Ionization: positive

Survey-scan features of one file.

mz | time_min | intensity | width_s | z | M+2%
541.540 | 17.64 | 5.3e1 | 4 | - | -
556.567 | 17.64 | 5.2e1 | 4 | - | -
478.421 | 17.65 | 1.4e2 | 4 | - | -
687.583 | 17.65 | 1.0e2 | 4 | - | -
420.338 | 17.65 | 8.3e1 | 11 | - | -
727.615 | 17.65 | 7.8e1 | 8 | - | -
398.353 | 17.65 | 5.5e1 | 4 | - | -
786.623 | 17.65 | 4.3e1 | 5 | - | -
613.508 | 17.66 | 1.4e2 | 5 | - | -
626.541 | 17.66 | 1.4e2 | 5 | - | -
670.569 | 17.66 | 1.4e2 | 14 | - | -
596.500 | 17.66 | 1.3e2 | 4 | - | -
355.276 | 17.66 | 5.6e1 | 3 | - | -
555.452 | 17.66 | 1.6e2 | 8 | - | -
530.434 | 17.66 | 1.3e2 | 13 | - | -
471.362 | 17.66 | 1.2e2 | 22 | - | -
652.655 | 17.66 | 9.2e1 | 8 | - | -
500.402 | 17.66 | 8.2e1 | 16 | - | -
460.359 | 17.66 | 8.1e1 | 6 | - | -
660.506 | 17.66 | 7.8e1 | 3 | - | -
744.565 | 17.66 | 7.7e1 | 5 | - | -
718.701 | 17.66 | 6.0e1 | 10 | - | -
584.489 | 17.67 | 1.6e2 | 11 | - | -
596.603 | 17.67 | 1.5e2 | 8 | - | -
790.237 | 17.67 | 1.3e2 | 4 | 1 | 67
435.360 | 17.67 | 9.1e1 | 4 | - | -
703.543 | 17.68 | 1.3e2 | 8 | - | -
669.557 | 17.68 | 1.1e2 | 5 | - | -
678.677 | 17.68 | 7.3e1 | 3 | - | -
702.675 | 17.68 | 6.9e1 | 9 | - | -
759.588 | 17.68 | 5.7e1 | 5 | - | -
921.729 | 17.68 | 4.7e1 | 3 | - | -
492.429 | 17.69 | 1.5e2 | 17 | - | -
642.558 | 17.69 | 1.5e2 | 4 | - | -
657.546 | 17.69 | 1.3e2 | 11 | - | -
450.382 | 17.69 | 9.5e1 | 5 | - | -
639.501 | 17.69 | 8.6e1 | 3 | - | -
427.292 | 17.69 | 6.2e1 | 3 | - | -
368.292 | 17.69 | 6.1e1 | 4 | - | -
442.408 | 17.69 | 6.0e1 | 5 | - | -
768.662 | 17.69 | 5.7e1 | 5 | - | -
577.525 | 17.70 | 1.5e2 | 4 | - | -
650.631 | 17.70 | 1.3e2 | 3 | - | -
417.302 | 17.70 | 1.3e2 | 4 | - | -
490.410 | 17.70 | 1.3e2 | 28 | - | -
714.601 | 17.70 | 1.2e2 | 5 | - | -
567.551 | 17.70 | 1.0e2 | 4 | - | -
432.336 | 17.70 | 6.3e1 | 10 | - | -
429.311 | 17.71 | 1.6e2 | 22 | - | -
466.411 | 17.71 | 1.4e2 | 4 | - | -
397.336 | 17.71 | 1.4e2 | 3 | - | -
435.354 | 17.71 | 1.3e2 | 7 | - | -
610.515 | 17.71 | 1.2e2 | 4 | - | -
669.543 | 17.71 | 1.2e2 | 4 | - | -
697.583 | 17.71 | 9.8e1 | 12 | - | -
457.347 | 17.71 | 9.7e1 | 7 | - | -
747.569 | 17.71 | 8.6e1 | 6 | - | -
367.308 | 17.71 | 7.3e1 | 7 | - | -
354.277 | 17.71 | 6.7e1 | 10 | - | -
949.768 | 17.71 | 5.9e1 | 6 | - | -
991.810 | 17.71 | 3.9e1 | 5 | - | -
395.329 | 17.72 | 1.5e2 | 30 | - | -
409.340 | 17.72 | 1.4e2 | 9 | - | -
478.415 | 17.72 | 1.4e2 | 8 | - | -
568.569 | 17.72 | 1.2e2 | 5 | - | -
668.572 | 17.72 | 1.2e2 | 21 | - | -
516.424 | 17.72 | 1.2e2 | 12 | - | -
726.625 | 17.72 | 1.0e2 | 3 | - | -
436.376 | 17.72 | 8.7e1 | 6 | - | -
195.119 | 17.72 | 5.1e1 | 5 | - | -
591.529 | 17.72 | 1.6e2 | 8 | - | -
583.479 | 17.72 | 1.6e2 | 5 | - | -
558.471 | 17.72 | 1.5e2 | 6 | - | -
636.625 | 17.72 | 1.4e2 | 4 | - | -
423.347 | 17.72 | 1.4e2 | 20 | - | -
544.454 | 17.72 | 1.3e2 | 7 | - | -
393.314 | 17.72 | 1.2e2 | 11 | - | -
655.541 | 17.72 | 1.2e2 | 7 | - | -
687.568 | 17.72 | 1.1e2 | 5 | - | -
488.391 | 17.72 | 1.0e2 | 9 | - | -
638.530 | 17.72 | 1.0e2 | 7 | - | -
681.562 | 17.72 | 9.3e1 | 5 | - | -
696.599 | 17.72 | 9.2e1 | 8 | - | -
498.485 | 17.72 | 8.4e1 | 10 | - | -
418.318 | 17.72 | 6.7e1 | 13 | - | -
730.577 | 17.72 | 6.3e1 | 3 | - | -
402.288 | 17.72 | 5.5e1 | 7 | - | -
458.352 | 17.72 | 5.3e1 | 5 | - | -
934.749 | 17.72 | 5.3e1 | 4 | - | -
1007.839 | 17.72 | 4.3e1 | 3 | - | -
612.513 | 17.73 | 1.6e2 | 7 | - | -
480.424 | 17.73 | 1.5e2 | 15 | - | -
335.275 | 17.73 | 1.3e2 | 10 | - | -
664.642 | 17.73 | 1.2e2 | 6 | - | -
411.348 | 17.73 | 1.2e2 | 14 | - | -
674.625 | 17.73 | 1.1e2 | 5 | - | -
380.318 | 17.73 | 9.1e1 | 9 | - | -
727.604 | 17.73 | 8.7e1 | 5 | - | -
582.453 | 17.73 | 8.1e1 | 4 | - | -
692.688 | 17.73 | 6.7e1 | 5 | - | -
